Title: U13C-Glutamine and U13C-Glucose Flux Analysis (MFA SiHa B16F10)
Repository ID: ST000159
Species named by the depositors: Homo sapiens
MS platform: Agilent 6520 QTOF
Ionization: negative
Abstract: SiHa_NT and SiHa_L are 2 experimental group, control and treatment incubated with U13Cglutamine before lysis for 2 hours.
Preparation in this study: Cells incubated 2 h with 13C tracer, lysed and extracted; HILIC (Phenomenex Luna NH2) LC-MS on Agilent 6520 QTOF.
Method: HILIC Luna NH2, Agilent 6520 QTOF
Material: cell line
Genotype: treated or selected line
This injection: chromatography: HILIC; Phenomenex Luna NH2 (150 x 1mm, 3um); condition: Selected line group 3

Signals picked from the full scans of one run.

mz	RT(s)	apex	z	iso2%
270.930	1143	4.9e3	-	-
194.933	1145	5.5e3	-	-
194.939	1162	5.5e3	-	-
345.009	1167	2.1e4	-	-
382.965	1169	1.1e4	-	-
980.017	1171	1.4e5	-	-
119.036	1171	2.3e4	1	-
805.986	1171	1.7e4	1	-
955.975	1174	1.5e4	1	33
966.003	1174	1.2e4	1	-
1040.039	1174	9.8e3	-	-
194.930	1175	5.8e3	-	-
442.017	1181	6.8e3	-	-
192.904	1188	9.6e3	-	-
270.881	1189	1.2e4	-	-
210.915	1197	1.5e4	-	-
194.928	1219	6.2e3	-	-
519.932	1228	5.2e3	-	-
402.012	1228	4.7e3	-	-
481.977	1229	8.8e3	-	-
194.936	1233	6.2e3	-	-
520.915	1241	1.0e4	1	18
482.961	1242	2.2e4	-	-
402.995	1242	1.1e4	1	-
408.012	1242	5.2e3	1	-
306.077	1243	2.5e4	-	-
487.978	1244	9.0e3	-	-
426.022	1252	3.1e4	1	-
543.944	1253	3.4e4	1	13
511.004	1253	1.4e4	1	14
263.006	1253	1.1e4	-	-
548.958	1253	8.2e3	1	20
431.038	1253	6.0e3	1	14
527.968	1254	1.3e4	-	-
581.899	1254	6.2e3	-	-
505.988	1255	8.4e4	1	5
448.003	1255	5.6e3	-	-
565.940	1256	9.1e3	1	-
547.944	1257	7.4e3	-	-
393.961	1268	7.7e3	-	-
194.936	1268	6.8e3	-	-
194.905	1272	6.7e3	-	-
980.018	1287	4.4e5	1	4
119.036	1287	9.7e4	1	-
966.002	1287	9.2e4	1	4
805.986	1287	7.8e4	1	2
955.973	1287	7.3e4	1	33
1040.040	1287	7.2e4	1	5
982.995	1287	1.8e4	1	-
999.921	1287	1.1e4	1	103
1176.238	1287	1.0e4	1	-
705.992	1287	9.2e3	1	-
691.975	1287	5.9e3	-	-
261.060	1287	4.8e3	-	-
192.904	1295	7.4e3	-	-
194.935	1298	6.7e3	-	-
521.983	1306	6.8e3	-	-
194.905	1308	6.9e3	1	-
194.905	1331	5.2e3	-	-
194.905	1355	5.2e3	-	-
413.862	1358	5.3e3	-	-
194.938	1359	6.4e3	-	-
520.848	1372	5.8e3	-	-
194.933	1373	6.9e3	-	-
499.842	1378	5.3e3	-	-
518.849	1379	1.9e4	-	-
257.925	1380	6.0e3	-	-
312.898	1382	5.7e3	-	-
441.872	1385	6.4e3	-	-
214.913	1390	5.0e3	-	-
439.876	1391	8.9e3	-	-
336.899	1392	1.2e5	-	-
500.839	1392	1.1e4	-	-
517.852	1392	9.3e3	-	-
233.924	1393	9.5e3	-	-
194.936	1394	6.9e3	-	-
172.958	1396	2.1e5	-	-
154.948	1396	1.4e5	-	-
335.902	1396	2.8e4	-	-
337.899	1397	2.9e4	-	-
173.958	1397	2.3e4	-	-
578.816	1397	1.6e4	-	-
136.937	1398	3.4e4	-	-
318.888	1398	8.2e3	-	-
415.874	1398	5.7e3	-	-
476.840	1399	1.4e4	-	-
380.906	1399	6.3e3	-	-
258.921	1401	2.3e4	-	-
519.849	1402	8.2e3	-	-
580.814	1403	5.7e3	-	-
414.874	1404	1.7e4	-	-
579.816	1405	7.7e3	-	-
396.865	1407	7.2e4	-	-
456.832	1407	1.8e4	-	-
310.902	1409	2.4e4	-	-
440.872	1409	1.8e4	-	-
338.897	1410	2.1e4	-	-
155.947	1410	1.5e4	-	-
234.922	1410	8.6e3	-	-
536.807	1412	6.3e3	-	-
395.869	1415	1.8e4	-	-
474.842	1416	4.9e4	-	-
352.858	1416	1.6e4	-	-
156.946	1416	1.2e4	-	-
457.832	1416	6.5e3	-	-
397.865	1417	2.2e4	-	-
370.868	1419	1.7e4	-	-
293.891	1420	1.3e4	-	-
458.830	1420	5.0e3	-	-
534.809	1421	1.7e4	-	-
552.818	1421	5.9e3	-	-
413.856	1421	4.7e3	-	-
371.868	1422	5.0e3	-	-
412.825	1424	1.2e4	-	-
473.845	1424	1.2e4	-	-
430.834	1424	6.9e3	-	-
311.902	1424	5.8e3	-	-
232.925	1425	5.6e4	-	-
475.842	1425	1.7e4	-	-
535.809	1425	7.7e3	-	-
294.890	1426	1.1e4	-	-
186.974	1426	4.8e3	-	-
980.017	1427	2.5e5	1	4
119.036	1427	4.1e4	-	-
1040.037	1427	3.5e4	-	-
805.985	1427	3.5e4	-	-
965.999	1427	3.2e4	-	-
398.863	1427	1.7e4	-	-
955.969	1428	1.2e4	-	-
172.967	1430	2.3e5	-	-
294.898	1430	1.2e4	-	-
535.816	1431	8.2e3	-	-
415.882	1431	5.6e3	-	-
413.862	1431	5.2e3	-	-
336.907	1432	1.2e5	1	-
440.880	1432	1.6e4	-	-
156.953	1432	1.3e4	-	-
577.820	1432	7.7e3	-	-
580.815	1432	5.8e3	-	-
311.910	1432	5.6e3	-	-
173.967	1433	2.3e4	-	-
175.053	1433	1.9e4	1	-
398.872	1433	1.7e4	1	-
476.848	1433	1.4e4	-	-
210.922	1433	6.0e3	-	-
312.907	1433	5.9e3	-	-
517.852	1434	8.7e3	-	-
214.923	1434	5.2e3	-	-
371.877	1434	5.1e3	-	-
306.086	1435	8.3e3	-	-
439.884	1435	7.8e3	-	-
579.817	1435	7.6e3	-	-
258.930	1436	2.2e4	-	-
233.934	1436	9.2e3	-	-
232.934	1437	5.7e4	-	-
519.850	1437	7.5e3	-	-
370.878	1438	1.8e4	-	-
293.900	1438	1.4e4	-	-
380.915	1438	6.0e3	1	-
257.934	1438	5.6e3	-	-
520.854	1438	5.2e3	-	-
353.867	1438	4.7e3	-	-
490.808	1438	4.7e3	1	-
154.957	1439	1.4e5	-	-
156.957	1439	1.1e4	-	-
318.896	1440	8.3e3	-	-
352.866	1441	1.7e4	-	-
473.853	1441	1.2e4	-	-
458.838	1441	5.5e3	-	-
499.843	1442	4.7e3	-	-
440.873	1445	1.6e4	-	-
518.849	1446	1.8e4	-	-
596.815	1446	5.0e3	-	-
270.882	1447	5.7e3	-	-
500.839	1452	1.0e4	-	-
306.077	1455	8.0e3	1	14
380.906	1455	5.4e3	-	-
441.872	1456	5.7e3	-	-
413.863	1457	5.6e3	-	-
337.899	1459	2.8e4	-	-
439.876	1459	7.4e3	-	-
338.897	1466	2.0e4	-	-
413.858	1470	5.1e3	-	-
335.902	1483	2.8e4	-	-
413.859	1486	5.6e3	-	-
194.939	1489	6.2e3	-	-
413.825	1492	5.4e3	-	-
413.858	1498	5.2e3	-	-
413.857	1505	5.3e3	-	-
638.783	1508	6.0e3	-	-
416.873	1514	4.9e3	-	-
413.874	1531	4.8e3	-	-
458.830	1533	6.0e3	-	-
186.974	1547	4.8e3	1	-
336.899	1554	1.1e5	-	-
455.835	1555	5.4e3	-	-
477.840	1555	4.9e3	-	-
476.841	1558	1.6e4	-	-
396.866	1562	7.8e4	1	-
413.854	1563	5.6e3	-	-
